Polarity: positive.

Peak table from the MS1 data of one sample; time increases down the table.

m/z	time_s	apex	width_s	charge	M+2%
223.008	30	3.8e3	5	-	-
245.048	30	2.4e3	1	-	-
266.892	30	2.4e3	7	-	-
214.918	30	8.3e3	5	-	-
123.040	30	5.3e3	6	-	-
218.151	30	3.1e3	2	1	-
220.026	30	2.5e3	4	-	-
159.968	31	8.7e3	7	-	-
257.979	31	2.5e3	3	-	-
236.073	31	9.3e3	8	-	-
246.093	31	3.9e3	3	-	-
144.999	31	2.4e3	6	-	-
88.953	31	2.0e4	2	-	-
141.001	31	1.6e4	1	-	-
77.039	31	1.0e4	1	-	-
194.155	31	9.5e3	2	-	-
151.035	31	7.1e3	1	-	-
88.022	31	6.9e3	1	-	-
165.983	31	2.4e3	2	-	-
132.904	31	2.4e3	13	-	-
160.132	32	7.9e3	3	1	-
136.061	32	7.5e3	2	-	-
202.039	32	6.5e3	2	-	-
258.943	32	3.7e3	1	-	-
169.045	32	3.3e3	3	-	-
108.536	32	2.4e3	6	-	-
125.070	32	2.4e3	3	-	-
327.067	32	1.4e4	2	-	-
186.112	32	6.9e3	2	-	-
371.114	32	6.7e3	2	-	-
196.986	32	6.5e3	3	-	-
348.069	32	6.3e3	2	-	-
282.047	32	5.4e3	1	-	-
515.143	32	2.7e3	2	2	-
254.004	32	2.6e3	3	-	-
210.019	32	2.4e3	2	-	-
112.050	33	1.3e4	2	-	-
184.072	33	1.3e4	4	-	-
192.159	33	8.7e3	2	-	-
324.059	33	5.9e3	2	-	-
